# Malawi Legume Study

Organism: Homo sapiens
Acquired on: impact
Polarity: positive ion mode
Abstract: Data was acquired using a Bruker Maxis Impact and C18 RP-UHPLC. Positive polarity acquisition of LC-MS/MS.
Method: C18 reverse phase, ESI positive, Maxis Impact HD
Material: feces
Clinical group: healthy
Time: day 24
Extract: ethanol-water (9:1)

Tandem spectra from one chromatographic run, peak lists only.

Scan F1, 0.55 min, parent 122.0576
[111.0299] 0.033; [119.0413] 0.048; [122.0570] 1.000

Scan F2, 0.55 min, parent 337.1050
[159.0048] 0.076; [192.0164] 0.090; [210.1114] 0.086; [223.1201] 0.096; [239.0981] 0.076; [241.1129] 0.096;
[266.0811] 0.086; [276.9405] 0.086; [293.9132] 0.143; [297.9626] 0.110; [306.9402] 0.080; [311.9294] 0.106;
[315.8719] 0.090; [337.1046] 1.000

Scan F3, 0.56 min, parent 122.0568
[88.0388] 0.090; [95.0496] 0.065; [103.0503] 0.077; [113.9649] 0.074; [120.0294] 0.094; [122.0574] 1.000

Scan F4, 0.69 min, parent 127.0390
[84.0435] 0.094; [84.9596] 0.510; [102.9693] 0.229; [119.9401] 0.044; [127.0388] 1.000

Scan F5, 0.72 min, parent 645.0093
[292.0437] 0.304; [394.0478] 0.304; [417.8053] 0.367; [451.3595] 0.380; [474.0836] 0.304; [500.0107] 0.456;
[512.9505] 0.430; [520.2223] 0.418; [537.0429] 0.418; [537.3659] 0.355; [561.7375] 0.316; [570.5518] 0.342;
[612.2740] 0.418; [645.0165] 1.000

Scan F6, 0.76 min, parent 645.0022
[266.9675] 0.675; [287.9472] 0.622; [299.9804] 0.622; [306.0023] 0.865; [329.9588] 0.648; [339.1639] 0.946;
[448.1800] 0.811; [456.0193] 1.000; [469.4568] 0.757; [477.8919] 0.648; [479.3436] 0.757; [512.5475] 0.784;
[532.0836] 0.892; [596.0144] 0.757

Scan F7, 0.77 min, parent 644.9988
[306.3834] 0.775; [316.9965] 0.925; [337.9850] 0.850; [362.1803] 1.000; [391.9902] 0.975; [431.8846] 0.800;
[437.0053] 0.850; [443.3850] 0.850; [451.4031] 0.775; [477.0872] 0.900; [482.0453] 0.850; [515.5722] 0.875;
[542.5786] 0.850; [549.4767] 0.875

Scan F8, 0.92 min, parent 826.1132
[203.0520] 0.128; [205.0955] 0.226; [372.4216] 0.077; [414.8946] 0.062; [438.0590] 0.100; [477.9899] 0.085;
[525.8586] 0.064; [540.0068] 0.060; [540.2012] 0.068; [587.7297] 0.064; [620.8028] 0.070; [622.0258] 1.000;
[623.0359] 0.135; [668.3171] 0.070

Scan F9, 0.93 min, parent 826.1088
[188.0749] 0.274; [205.0970] 0.286; [206.1008] 0.119; [213.1341] 0.081; [227.9238] 0.081; [309.9575] 0.094;
[608.8060] 0.099; [622.0249] 1.000; [623.0253] 0.269; [626.1368] 0.086; [641.1626] 0.091; [656.2476] 0.081;
[665.0237] 0.079; [734.2574] 0.116

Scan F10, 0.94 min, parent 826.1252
[188.0703] 0.202; [204.9827] 0.097; [205.0986] 0.296; [245.9429] 0.100; [345.4243] 0.103; [413.9830] 0.097;
[495.9964] 0.088; [516.8997] 0.088; [526.4742] 0.103; [566.9862] 0.082; [622.0302] 1.000; [622.9926] 0.082;
[624.0308] 0.115; [745.8653] 0.112

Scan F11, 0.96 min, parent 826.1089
[130.0633] 0.095; [144.0746] 0.092; [188.0703] 0.388; [203.0539] 0.104; [205.0575] 0.119; [205.0971] 0.555;
[245.9387] 0.095; [415.9740] 0.097; [500.4564] 0.102; [540.0073] 0.097; [621.9676] 0.117; [622.0297] 1.000;
[623.0280] 0.197; [707.9753] 0.090

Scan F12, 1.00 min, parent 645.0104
[232.9478] 0.686; [279.0674] 0.529; [358.9949] 0.510; [381.1982] 0.529; [421.7783] 0.510; [434.4519] 0.568;
[474.5405] 0.627; [489.1187] 0.529; [508.0299] 0.549; [517.6599] 0.510; [559.3365] 0.667; [562.3533] 0.902;
[601.3613] 0.784; [645.0159] 1.000

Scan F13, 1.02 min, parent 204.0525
[118.0645] 0.143; [132.0791] 0.075; [142.0652] 0.055; [143.0724] 0.076; [144.0803] 0.146; [146.0602] 0.469;
[147.0622] 0.050; [159.0913] 0.073; [170.0598] 0.072; [188.0711] 1.000; [189.0724] 0.091

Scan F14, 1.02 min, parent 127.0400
[80.9931] 0.087; [84.9594] 1.000; [102.9518] 0.101; [102.9710] 0.118; [109.0236] 0.073; [127.0391] 0.865

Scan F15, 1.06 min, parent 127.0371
[84.9321] 0.052; [84.9602] 0.605; [97.9937] 0.051; [98.0562] 0.039; [99.0095] 0.072; [99.0454] 0.039;
[101.0165] 0.047; [102.9707] 0.165; [116.9712] 0.047; [117.0114] 0.039; [117.0310] 0.041; [120.9805] 0.156;
[124.0367] 0.057; [127.0395] 1.000

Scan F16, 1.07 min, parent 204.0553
[118.0633] 0.173; [132.0824] 0.051; [142.0644] 0.053; [143.0723] 0.085; [144.0838] 0.214; [145.9203] 0.051;
[146.0593] 0.282; [158.0417] 0.066; [160.0800] 0.053; [170.0669] 0.090; [184.0520] 0.056; [188.0705] 1.000;
[189.0767] 0.068; [194.1195] 0.068

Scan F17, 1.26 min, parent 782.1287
[144.0821] 0.808; [161.1062] 1.000; [162.1117] 0.233; [312.9937] 0.113; [371.8829] 0.110; [422.2398] 0.099;
[480.9599] 0.113; [528.7401] 0.110; [566.4121] 0.116; [591.7523] 0.110; [622.0303] 0.110; [626.6751] 0.130;
[629.8721] 0.106; [721.5305] 0.106

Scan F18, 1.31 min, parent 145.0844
[74.9786] 0.397; [84.9595] 0.863; [102.9718] 0.904; [116.0517] 0.274; [116.9940] 0.452; [122.0204] 0.863;
[134.0114] 0.411; [142.0702] 0.246; [143.0749] 0.370; [145.0873] 1.000

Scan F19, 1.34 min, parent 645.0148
[107.0818] 0.302; [123.0578] 0.267; [134.9261] 0.360; [253.7510] 0.395; [353.8507] 0.500; [372.8766] 0.267;
[396.7430] 0.279; [430.9571] 0.314; [441.9125] 0.279; [485.9381] 0.326; [487.4288] 0.291; [527.0770] 0.279;
[554.8822] 0.256; [645.0150] 1.000

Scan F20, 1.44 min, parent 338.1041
[145.0340] 0.165; [150.9810] 0.120; [196.0101] 0.133; [236.9494] 0.146; [239.0341] 0.127; [267.0469] 0.146;
[278.9613] 0.114; [283.3517] 0.152; [290.9250] 0.177; [313.0169] 0.127; [315.0033] 0.120; [316.8261] 0.139;
[316.9326] 0.165; [338.1069] 1.000

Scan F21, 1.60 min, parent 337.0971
[97.0908] 0.403; [99.9836] 0.389; [130.0638] 0.486; [157.0907] 0.500; [162.0574] 0.403; [174.9946] 0.389;
[205.0208] 0.361; [237.8833] 0.375; [254.0343] 0.903; [261.0146] 0.361; [282.0301] 1.000; [304.9973] 0.361;
[315.9688] 0.403; [335.2319] 0.403

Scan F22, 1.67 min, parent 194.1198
[107.9658] 0.081; [116.9346] 0.047; [134.0148] 0.052; [135.0448] 0.261; [138.0892] 0.042; [162.0518] 0.039;
[171.0314] 0.052; [175.1088] 0.044; [189.0024] 0.069; [192.1286] 0.074; [194.1175] 1.000

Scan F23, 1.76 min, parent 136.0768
[95.0847] 0.051; [102.9919] 0.091; [105.0332] 0.114; [136.0756] 1.000

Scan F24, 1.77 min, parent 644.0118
[109.1029] 0.085; [347.9706] 0.097; [377.0057] 0.082; [422.9811] 0.100; [427.7426] 0.097; [477.4828] 0.079;
[484.8144] 0.100; [498.9702] 0.076; [511.6698] 0.100; [524.9290] 0.079; [540.2859] 0.100; [549.0025] 0.103;
[602.0219] 0.112; [644.0121] 1.000

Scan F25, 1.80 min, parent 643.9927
[149.0497] 0.566; [213.1250] 0.585; [350.1511] 0.887; [361.2134] 0.491; [389.6849] 0.528; [432.9142] 0.717;
[455.7839] 0.585; [455.9377] 0.604; [516.5350] 0.793; [539.3922] 0.528; [544.2649] 0.604; [567.2386] 0.679;
[602.0269] 1.000; [641.0158] 0.491

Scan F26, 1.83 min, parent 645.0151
[173.0622] 0.697; [215.0282] 0.651; [246.0142] 1.000; [260.9967] 0.697; [300.9640] 0.651; [319.8751] 0.721;
[342.9610] 0.721; [355.9409] 0.837; [406.8468] 0.883; [476.3917] 0.744; [483.1637] 0.814; [488.8130] 0.744;
[502.8704] 0.697; [548.8626] 0.651

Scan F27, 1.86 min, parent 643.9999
[75.0437] 0.605; [173.1283] 0.651; [284.9343] 0.558; [347.9420] 0.582; [373.6808] 0.582; [391.1055] 0.628;
[395.8744] 0.674; [405.6617] 1.000; [421.7550] 0.582; [460.4378] 0.721; [513.0551] 0.674; [513.7053] 0.605;
[595.1606] 0.768; [604.0469] 0.651

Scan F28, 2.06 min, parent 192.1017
[107.0606] 0.092; [117.9946] 0.085; [134.9996] 0.079; [135.0444] 0.046; [139.9824] 0.110; [151.9484] 0.079;
[162.0046] 0.059; [167.9610] 0.103; [168.0147] 0.077; [168.9410] 0.059; [178.0080] 0.069; [181.0040] 0.079;
[192.1051] 1.000

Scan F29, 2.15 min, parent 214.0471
[84.9591] 0.116; [151.0262] 0.041; [162.0063] 0.148; [163.0075] 0.057; [172.9509] 0.061; [185.1304] 0.055;
[190.9669] 0.071; [191.1106] 0.049; [193.0091] 0.077; [194.9509] 0.041; [203.9926] 0.065; [214.0448] 1.000

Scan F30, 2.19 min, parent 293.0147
[121.0880] 0.087; [149.0602] 0.051; [151.0047] 0.049; [154.0409] 0.051; [156.0145] 0.063; [157.0145] 0.075;
[192.9899] 0.087; [207.0663] 0.131; [220.0105] 0.058; [223.0268] 0.095; [230.1244] 0.051; [240.9603] 0.075;
[248.9252] 0.056; [293.0182] 1.000

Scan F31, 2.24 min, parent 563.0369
[106.0531] 0.073; [262.1166] 0.079; [271.0349] 0.130; [293.0143] 1.000; [294.0172] 0.189; [295.0128] 0.079;
[311.0279] 0.066; [317.1788] 0.068; [363.0127] 0.088; [371.0249] 0.066; [390.1033] 0.086; [434.0112] 0.073;
[508.1535] 0.068; [555.3057] 0.075

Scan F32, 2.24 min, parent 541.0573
[109.0402] 0.104; [156.0130] 0.455; [157.0121] 0.127; [218.7966] 0.099; [271.0320] 1.000; [283.1226] 0.081;
[344.9997] 0.088; [435.0693] 0.091; [435.1607] 0.083; [443.4915] 0.094; [466.7054] 0.088; [492.2607] 0.130;
[497.4099] 0.114; [518.0905] 0.120

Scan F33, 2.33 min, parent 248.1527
[112.1103] 0.139; [115.1058] 0.070; [119.0495] 0.102; [129.1376] 0.067; [131.0489] 0.076; [154.0795] 0.064;
[155.1180] 0.394; [210.0709] 0.082; [225.0906] 1.000; [226.0934] 0.176; [229.2022] 0.381; [230.2022] 0.066;
[239.1032] 0.065; [248.1534] 0.783

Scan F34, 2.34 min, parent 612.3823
[118.0858] 1.000; [214.0045] 0.104; [394.3197] 0.111; [404.9053] 0.125; [410.3544] 0.098; [440.4352] 0.104;
[495.2984] 0.306; [496.3007] 0.209; [549.0811] 0.135; [551.9453] 0.108; [575.0353] 0.195; [579.2444] 0.101;
[583.0668] 0.135; [612.3739] 0.276

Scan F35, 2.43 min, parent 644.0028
[99.0085] 0.100; [199.9723] 0.097; [225.0961] 0.103; [408.8074] 0.090; [418.9135] 0.114; [421.0539] 0.100;
[449.0460] 0.107; [449.6753] 0.107; [493.5531] 0.114; [520.5787] 0.093; [567.3123] 0.090; [578.0191] 0.117;
[640.7801] 0.110; [644.0099] 1.000

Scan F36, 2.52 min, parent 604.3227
[150.0937] 0.212; [180.1009] 0.402; [206.1150] 0.833; [216.1181] 0.172; [220.1356] 0.117; [234.1330] 0.196;
[275.1748] 0.332; [520.2772] 0.407; [522.2795] 0.120; [550.2986] 0.251; [551.2935] 0.185; [586.3036] 0.298;
[602.3088] 0.120; [604.3232] 1.000

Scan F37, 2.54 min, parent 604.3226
[147.0443] 0.100; [150.0940] 0.197; [198.1097] 0.125; [206.1179] 0.315; [207.1234] 0.163; [220.1309] 0.088;
[234.1384] 0.090; [275.1750] 0.183; [366.2177] 0.134; [385.2365] 0.086; [520.2741] 0.290; [550.2896] 0.280;
[568.3050] 0.141; [604.3242] 1.000

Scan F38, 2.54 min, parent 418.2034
[123.0459] 0.289; [138.0586] 0.083; [165.0535] 0.192; [189.0081] 0.114; [213.1684] 0.085; [236.1287] 1.000;
[237.1306] 0.138; [243.9872] 0.095; [253.1599] 0.311; [254.1555] 0.204; [310.0456] 0.075; [339.2154] 0.087;
[375.2060] 0.075; [418.2008] 0.439

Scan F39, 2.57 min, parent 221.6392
[107.0489] 1.000; [108.0495] 0.074; [117.9874] 0.045; [119.0427] 0.039; [139.0654] 0.037; [139.0964] 0.044;
[146.1647] 0.071; [148.1098] 0.047; [163.0376] 0.037; [166.0261] 0.045; [171.1537] 0.048; [189.1813] 0.040;
[206.1150] 0.653; [207.1281] 0.111

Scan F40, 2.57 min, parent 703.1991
[162.0538] 1.000; [190.0518] 0.286; [208.0595] 0.396; [270.0822] 0.191; [286.0775] 0.111; [334.0916] 0.121;
[464.2506] 0.132; [494.0771] 0.094; [525.0530] 0.129; [552.9346] 0.089; [581.7237] 0.094; [644.0101] 0.132;
[668.1697] 0.111; [703.2014] 0.434

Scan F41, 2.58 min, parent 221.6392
[84.9601] 0.053; [100.0764] 0.052; [107.0485] 1.000; [108.0536] 0.166; [121.0638] 0.087; [163.0285] 0.038;
[171.0168] 0.030; [171.1477] 0.050; [188.1835] 0.045; [206.1160] 0.263

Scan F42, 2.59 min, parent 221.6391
[105.0487] 0.062; [107.0490] 1.000; [108.0497] 0.101; [109.0598] 0.072; [118.0426] 0.068; [121.0589] 0.050;
[139.0997] 0.058; [149.0788] 0.052; [152.9488] 0.052; [170.9684] 0.072; [198.9959] 0.052; [199.0682] 0.054;
[206.1205] 0.234; [207.1200] 0.081

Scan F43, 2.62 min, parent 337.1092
[139.0737] 0.046; [147.1141] 0.054; [180.0844] 0.044; [197.0933] 0.042; [226.8834] 0.054; [228.0033] 0.050;
[231.0586] 0.058; [251.1276] 0.048; [288.0241] 0.048; [308.9789] 0.054; [315.0314] 0.052; [315.8576] 0.044;
[331.2105] 0.098; [337.1046] 1.000

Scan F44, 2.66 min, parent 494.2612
[96.0445] 0.072; [139.0873] 0.070; [179.1241] 0.067; [205.0882] 0.123; [263.0900] 0.111; [333.8154] 0.079;
[355.0394] 0.075; [392.4463] 0.077; [405.0958] 0.096; [436.2076] 0.075; [446.9724] 0.082; [447.1132] 0.084;
[491.2831] 0.087; [494.2620] 1.000

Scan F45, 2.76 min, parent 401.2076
[123.0460] 0.192; [197.9523] 0.122; [204.9976] 0.082; [220.1337] 0.460; [221.1357] 0.085; [236.1300] 0.321;
[237.1591] 0.264; [253.1474] 0.266; [254.1621] 0.169; [292.0786] 0.080; [377.0122] 0.090; [380.7125] 0.085;
[399.3086] 0.114; [401.2128] 1.000

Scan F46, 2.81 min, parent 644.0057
[174.0941] 0.135; [196.1418] 0.108; [286.0891] 0.122; [318.3899] 0.104; [447.1289] 0.122; [486.5790] 0.108;
[506.2031] 0.111; [514.7657] 0.125; [533.7439] 0.108; [566.1704] 0.101; [597.0993] 0.174; [619.0207] 0.097;
[642.3696] 0.111; [644.0133] 1.000

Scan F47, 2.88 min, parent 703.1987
[84.0734] 0.090; [162.0561] 0.434; [190.0500] 0.346; [334.0903] 0.128; [352.1000] 0.101; [356.0764] 0.088;
[376.0609] 0.098; [446.0175] 0.122; [508.5164] 0.101; [572.7481] 0.114; [644.0056] 0.463; [662.6277] 0.096;
[674.5394] 0.093; [703.1986] 1.000

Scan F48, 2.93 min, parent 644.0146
[137.1034] 0.106; [266.0343] 0.099; [272.0209] 0.103; [350.8943] 0.123; [403.4194] 0.116; [404.4976] 0.099;
[460.0810] 0.103; [524.3962] 0.110; [524.5600] 0.099; [541.5714] 0.116; [555.0007] 0.096; [561.0867] 0.092;
[585.5400] 0.096; [644.0129] 1.000

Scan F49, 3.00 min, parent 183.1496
[79.0517] 0.077; [97.9683] 0.252; [136.0040] 0.074; [155.9754] 0.088; [156.1367] 1.000; [157.1400] 0.121;
[159.9671] 0.252; [161.0152] 0.091; [173.0796] 0.077; [176.9831] 0.094; [178.9796] 0.084; [179.0250] 0.094;
[179.9702] 0.088; [183.1512] 0.529

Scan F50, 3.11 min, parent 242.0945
[137.0605] 0.209; [168.0521] 0.058; [174.0448] 0.066; [179.0003] 0.072; [183.9995] 0.058; [197.0038] 0.066;
[206.0820] 0.056; [207.1510] 0.058; [215.0236] 0.207; [216.0227] 0.079; [217.0260] 0.060; [218.0498] 0.070;
[225.1441] 0.060; [242.0924] 1.000

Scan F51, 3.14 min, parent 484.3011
[127.0346] 0.075; [180.1057] 0.061; [302.1817] 0.061; [306.1429] 0.061; [359.9117] 0.059; [367.2153] 0.061;
[408.4811] 0.061; [414.8608] 0.061; [428.3902] 0.059; [433.4116] 0.080; [438.2968] 0.071; [442.4185] 0.062;
[482.2976] 0.077; [484.3015] 1.000

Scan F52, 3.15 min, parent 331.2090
[127.0072] 0.049; [149.0577] 0.147; [150.0650] 0.049; [157.0480] 0.051; [195.9497] 0.076; [200.0921] 0.086;
[248.0981] 0.057; [300.1204] 0.057; [312.3050] 0.076; [312.9383] 0.063; [315.1383] 0.063; [329.1886] 0.102;
[329.6679] 0.055; [331.2111] 1.000

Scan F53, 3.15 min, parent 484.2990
[95.0746] 0.089; [110.0696] 0.167; [156.0816] 0.092; [293.2066] 0.104; [341.1093] 0.095; [373.1459] 0.104;
[376.2874] 0.098; [404.8747] 0.098; [438.2935] 0.101; [466.1449] 0.141; [466.2880] 0.153; [467.2870] 0.135;
[482.2880] 0.158; [484.3003] 1.000

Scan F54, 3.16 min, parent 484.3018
[139.1076] 0.060; [156.0788] 0.080; [215.1545] 0.067; [262.1521] 0.069; [282.0110] 0.055; [294.1574] 0.055;
[355.6955] 0.055; [360.3272] 0.064; [429.1526] 0.055; [438.2880] 0.175; [466.2482] 0.064; [466.2820] 0.078;
[467.2814] 0.070; [484.2985] 1.000

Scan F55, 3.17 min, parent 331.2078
[149.0628] 0.124; [185.1213] 0.059; [189.0127] 0.090; [248.9159] 0.059; [268.9905] 0.071; [293.0071] 0.081;
[300.0936] 0.076; [300.9046] 0.074; [301.0774] 0.128; [305.2160] 0.076; [306.1003] 0.071; [318.1470] 0.090;
[329.1848] 0.107; [331.2078] 1.000

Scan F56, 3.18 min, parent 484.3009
[110.0721] 0.034; [156.0772] 0.056; [230.1101] 0.030; [255.0886] 0.052; [296.0480] 0.038; [388.2606] 0.046;
[420.2911] 0.036; [438.2994] 0.102; [458.7223] 0.030; [464.1554] 0.032; [466.8896] 0.031; [469.2213] 0.037;
[482.2898] 0.043; [484.3055] 1.000

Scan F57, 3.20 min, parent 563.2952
[137.0590] 0.451; [176.9842] 0.451; [187.1068] 1.000; [191.0753] 0.465; [404.1523] 0.465; [413.2610] 0.493;
[428.0885] 0.423; [467.7590] 0.451; [471.2207] 0.437; [483.9280] 0.578; [526.7518] 0.634; [527.2662] 0.591;
[535.7459] 0.578; [536.2602] 0.563

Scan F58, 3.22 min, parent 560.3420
[86.0937] 0.145; [187.1077] 1.000; [257.1639] 0.084; [261.1568] 0.197; [300.1888] 0.103; [301.2000] 0.096;
[326.1511] 0.098; [336.0228] 0.091; [374.2356] 0.133; [403.1558] 0.088; [414.1685] 0.096; [418.8394] 0.091;
[558.3408] 0.088; [560.3380] 0.275

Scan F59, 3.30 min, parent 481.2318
[110.0658] 0.323; [121.0881] 0.338; [148.0843] 0.353; [156.0779] 0.699; [208.1729] 0.293; [220.0737] 0.278;
[293.2123] 0.556; [420.2884] 0.729; [420.9873] 0.346; [422.3059] 0.384; [438.2869] 0.947; [466.2888] 1.000;
[467.2803] 0.308; [478.3211] 0.301

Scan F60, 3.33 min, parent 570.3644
[126.0562] 0.033; [144.0625] 0.067; [162.0765] 1.000; [163.0772] 0.061; [180.0850] 0.270; [254.2050] 0.031;
[259.8148] 0.042; [315.1061] 0.034; [355.2636] 0.113; [356.2666] 0.062; [373.2732] 0.054; [452.7932] 0.030;
[478.0032] 0.031; [570.3658] 0.359

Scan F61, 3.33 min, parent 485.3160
[110.0690] 0.309; [156.0793] 0.543; [263.1374] 0.240; [293.2065] 0.117; [341.9387] 0.106; [363.8740] 0.097;
[374.8492] 0.094; [385.9569] 0.103; [420.2945] 0.386; [438.2962] 0.569; [464.7377] 0.111; [466.2904] 1.000;
[467.2980] 0.192; [482.5267] 0.109

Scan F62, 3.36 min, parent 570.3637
[96.0420] 0.038; [98.0583] 0.050; [126.0548] 0.085; [144.0630] 0.109; [162.0761] 1.000; [163.0802] 0.066;
[180.0877] 0.289; [336.9045] 0.040; [355.2641] 0.140; [373.2774] 0.065; [384.1479] 0.034; [387.0567] 0.033;
[431.5207] 0.034; [570.3636] 0.352

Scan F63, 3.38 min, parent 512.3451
[86.0961] 0.174; [143.1152] 0.092; [228.0387] 0.092; [229.1534] 1.000; [230.1601] 0.182; [285.8882] 0.092;
[289.1336] 0.101; [329.9914] 0.095; [342.2428] 0.129; [354.0599] 0.095; [398.4843] 0.115; [442.9839] 0.098;
[457.5009] 0.120; [483.9612] 0.104

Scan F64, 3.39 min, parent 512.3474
[86.0970] 0.117; [140.0763] 0.067; [143.1174] 0.184; [228.7707] 0.093; [229.1537] 1.000; [230.1223] 0.063;
[230.1577] 0.178; [247.1186] 0.071; [257.1758] 0.065; [342.2434] 0.202; [383.3811] 0.077; [412.2882] 0.071;
[498.7199] 0.081; [509.2670] 0.127

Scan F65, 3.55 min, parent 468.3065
[140.0688] 0.136; [156.0749] 0.210; [280.2069] 0.094; [369.1371] 0.105; [422.3042] 0.131; [424.2976] 0.099;
[425.3042] 0.116; [445.1926] 0.094; [449.1076] 0.091; [451.2915] 0.134; [452.2749] 0.099; [460.7361] 0.099;
[466.2865] 0.236; [468.3031] 1.000

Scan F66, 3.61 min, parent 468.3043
[110.0715] 0.133; [111.0761] 0.079; [157.1337] 0.072; [166.0849] 0.123; [208.9307] 0.074; [273.9391] 0.089;
[336.1444] 0.079; [371.8593] 0.079; [413.8471] 0.094; [422.3030] 0.264; [460.2356] 0.074; [465.2771] 0.074;
[466.2919] 0.148; [468.3108] 1.000

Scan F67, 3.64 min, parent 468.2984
[95.0576] 0.419; [139.1480] 0.459; [156.0762] 1.000; [171.1187] 0.513; [207.0236] 0.351; [243.0585] 0.378;
[266.1608] 0.405; [274.8578] 0.500; [308.9964] 0.392; [314.1855] 0.446; [343.0569] 0.419; [388.1591] 0.378;
[423.9084] 0.351; [466.2471] 0.432

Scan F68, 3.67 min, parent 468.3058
[110.0708] 0.126; [156.0738] 0.278; [251.0945] 0.104; [256.0137] 0.095; [295.0675] 0.104; [309.9711] 0.142;
[328.0763] 0.107; [345.1390] 0.139; [348.1286] 0.120; [382.2450] 0.101; [458.3050] 0.101; [466.2462] 0.132;
[466.7712] 0.126; [468.3052] 1.000

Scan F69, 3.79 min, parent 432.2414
[97.1012] 0.125; [108.9928] 0.149; [174.0460] 0.125; [208.1349] 0.194; [215.1001] 0.128; [240.1036] 0.235;
[253.9979] 0.131; [293.2128] 0.239; [295.1531] 0.142; [304.1177] 0.142; [305.1175] 0.118; [414.2271] 0.156;
[416.2392] 0.183; [432.2440] 1.000

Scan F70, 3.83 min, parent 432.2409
[168.1187] 0.104; [240.1032] 0.193; [241.1084] 0.121; [252.1285] 0.129; [277.2229] 0.097; [291.2049] 0.139;
[293.2086] 0.183; [304.1190] 0.220; [369.2234] 0.129; [414.2265] 0.302; [415.2408] 0.104; [430.2348] 0.116;
[430.3288] 0.109; [432.2410] 1.000

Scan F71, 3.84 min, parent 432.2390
[123.0825] 0.046; [149.1366] 0.045; [240.0998] 0.076; [258.1171] 0.088; [293.2086] 0.090; [294.2068] 0.048;
[295.2259] 0.046; [304.1185] 0.177; [311.2177] 0.069; [397.2242] 0.047; [412.2101] 0.041; [414.2256] 0.083;
[430.2228] 0.141; [432.2400] 1.000

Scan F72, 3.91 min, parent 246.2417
[80.0876] 0.112; [98.9842] 0.053; [120.0924] 0.047; [143.0004] 0.047; [149.0930] 0.089; [149.1308] 0.086;
[195.0008] 0.094; [206.0103] 0.059; [237.0749] 0.062; [246.2456] 1.000

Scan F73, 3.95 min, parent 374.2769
[144.0912] 0.058; [145.0988] 0.056; [171.1186] 0.095; [173.1372] 0.059; [185.1343] 0.080; [199.1474] 0.075;
[213.1662] 0.111; [227.1793] 0.073; [239.1835] 0.059; [301.2168] 0.063; [313.2139] 0.055; [355.2623] 1.000;
[356.2683] 0.272; [374.2807] 0.239

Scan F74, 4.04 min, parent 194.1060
[83.0819] 0.572; [111.0836] 0.592; [127.9444] 0.674; [128.0563] 0.899; [130.0741] 0.368; [130.9826] 0.551;
[134.9506] 0.490; [135.0441] 1.000; [137.0512] 0.490; [140.9945] 0.490; [177.1022] 0.368; [180.0867] 0.592;
[181.1152] 0.633; [181.9916] 0.490

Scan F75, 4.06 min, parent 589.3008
[121.1034] 0.069; [215.0582] 0.065; [299.0569] 0.069; [333.2437] 0.087; [343.1651] 1.000; [344.1705] 0.159;
[346.1902] 0.096; [393.2082] 0.080; [406.2156] 0.071; [421.2451] 0.069; [450.2322] 0.100; [464.2227] 0.302;
[465.2298] 0.214; [587.2809] 0.145

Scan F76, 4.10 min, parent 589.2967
[211.1221] 0.116; [333.1857] 0.287; [343.1666] 1.000; [344.1666] 0.290; [346.1920] 0.280; [348.2005] 0.151;
[393.2041] 0.111; [462.2049] 0.163; [464.2142] 0.391; [465.2256] 0.285; [466.2397] 0.396; [587.2685] 0.141;
[587.2975] 0.114; [589.2966] 0.681

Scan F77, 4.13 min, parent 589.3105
[225.1367] 0.126; [332.1784] 0.130; [333.1884] 0.217; [343.1660] 1.000; [344.1719] 0.336; [346.1956] 0.347;
[421.2349] 0.180; [464.2219] 0.251; [465.2228] 0.162; [466.2344] 0.221; [483.5085] 0.139; [587.2313] 0.144;
[587.2845] 0.162; [589.3044] 0.436

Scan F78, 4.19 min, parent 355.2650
[113.1187] 0.630; [145.1012] 0.795; [159.1204] 1.000; [193.1210] 0.438; [213.1636] 0.425; [249.1909] 0.452;
[266.9215] 0.438; [266.9523] 0.411; [293.9214] 0.836; [325.7385] 0.425; [327.2414] 0.466; [334.8086] 0.671;
[337.2343] 0.548; [342.2375] 0.548

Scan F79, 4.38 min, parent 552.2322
[369.1383] 0.113; [395.2202] 0.163; [413.2375] 0.430; [431.2475] 0.226; [432.2420] 0.165; [445.2564] 0.115;
[493.1886] 0.220; [494.1992] 0.129; [511.2032] 0.412; [513.2110] 0.147; [529.2167] 1.000; [530.2210] 0.194;
[531.2131] 0.136; [550.2480] 0.131

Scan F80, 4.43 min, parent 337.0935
[83.0816] 0.541; [159.1151] 0.508; [164.8495] 0.443; [197.0214] 0.393; [212.0068] 1.000; [229.0209] 0.525;
[292.1077] 0.443; [293.9962] 0.475; [294.9065] 0.492; [306.1277] 0.492; [314.8553] 0.574; [331.1188] 0.426;
[335.1689] 0.541; [335.2400] 0.525

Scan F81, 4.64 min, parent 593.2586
[124.0754] 0.127; [180.1068] 0.552; [181.1055] 0.188; [269.1345] 0.091; [301.1552] 0.147; [303.1693] 1.000;
[304.1727] 0.250; [343.1677] 0.600; [344.1757] 0.146; [468.2504] 0.265; [555.2619] 0.158; [573.2781] 0.380;
[574.2095] 0.099; [591.3182] 0.202

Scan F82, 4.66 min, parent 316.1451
[124.0723] 0.136; [149.0573] 0.269; [150.0622] 0.225; [163.0932] 0.108; [172.0508] 0.123; [180.1027] 1.000;
[215.9965] 0.111; [222.0432] 0.152; [228.1510] 0.111; [240.0533] 0.481; [303.1692] 0.332; [304.1717] 0.212;
[307.1678] 0.127; [316.1414] 0.190

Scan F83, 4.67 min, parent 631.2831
[274.1026] 0.102; [299.1283] 0.108; [329.1116] 0.100; [330.1208] 0.129; [347.1261] 0.267; [348.1305] 0.113;
[350.3889] 0.108; [365.1380] 0.439; [366.1446] 0.210; [400.1429] 0.143; [507.1993] 0.210; [508.2165] 0.143;
[545.4519] 0.113; [631.2754] 1.000

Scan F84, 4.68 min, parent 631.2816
[204.0335] 0.193; [240.0370] 0.135; [256.9815] 0.125; [329.1219] 0.162; [347.1313] 0.542; [357.2763] 0.147;
[365.1332] 0.364; [449.2587] 0.208; [450.2577] 0.110; [501.9724] 0.141; [508.2173] 0.183; [585.2363] 0.107;
[629.5977] 0.116; [631.2831] 1.000

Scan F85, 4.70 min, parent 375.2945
[161.1355] 0.135; [181.1262] 0.176; [215.1777] 0.124; [302.1872] 0.121; [311.2289] 0.121; [331.2057] 0.131;
[338.2513] 0.138; [355.2629] 0.183; [356.2596] 0.131; [356.2973] 0.141; [357.2801] 1.000; [358.2838] 0.427;
[373.1995] 0.152; [373.2766] 0.186

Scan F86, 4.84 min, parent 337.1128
[121.0024] 0.811; [144.0025] 0.702; [180.0983] 0.702; [223.0973] 0.622; [235.1458] 0.702; [236.0212] 0.594;
[259.1341] 0.757; [271.9186] 0.567; [271.9461] 0.891; [294.7462] 0.891; [322.1186] 1.000; [323.9886] 0.783;
[328.0522] 0.622; [332.1933] 0.757

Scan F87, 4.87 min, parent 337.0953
[165.0222] 0.943; [186.1210] 0.857; [190.0224] 0.714; [209.0598] 0.714; [213.0744] 0.685; [227.1320] 0.714;
[277.1745] 0.685; [291.0071] 0.714; [297.2802] 0.914; [313.9669] 0.857; [314.1796] 0.857; [317.2124] 1.000;
[318.0289] 0.628; [319.1521] 0.886

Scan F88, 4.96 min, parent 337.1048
[132.0668] 0.045; [135.0030] 0.051; [231.2109] 0.073; [246.9757] 0.051; [258.1157] 0.042; [262.9667] 0.061;
[274.8856] 0.049; [275.9342] 0.042; [303.1696] 0.047; [314.0858] 0.052; [316.0433] 0.047; [316.1420] 0.058;
[320.2364] 0.045; [337.1062] 1.000

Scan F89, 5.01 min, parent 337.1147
[141.0495] 0.500; [202.0712] 0.483; [204.0208] 1.000; [221.1889] 0.500; [261.0043] 0.655; [261.0470] 0.500;
[266.8641] 0.466; [276.8905] 0.448; [293.1189] 0.517; [314.9969] 0.604; [326.1337] 0.466; [330.9262] 0.552;
[331.2213] 0.534; [335.2257] 0.466

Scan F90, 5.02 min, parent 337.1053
[87.0435] 0.057; [98.9847] 0.053; [178.9990] 0.053; [226.0095] 0.059; [233.0966] 0.053; [257.0896] 0.072;
[263.1595] 0.080; [264.9539] 0.074; [277.1542] 0.076; [288.1518] 0.057; [319.0862] 0.055; [335.1696] 0.065;
[335.2193] 0.135; [337.1028] 1.000

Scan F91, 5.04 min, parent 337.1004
[180.9213] 0.778; [191.1178] 0.750; [220.0185] 1.000; [260.0491] 0.611; [267.1795] 0.833; [277.9594] 0.750;
[284.0113] 0.833; [310.3843] 0.667; [320.1654] 0.639; [320.1986] 0.639; [321.1040] 0.694; [332.8337] 0.611;
[332.8957] 0.611; [335.2147] 1.000
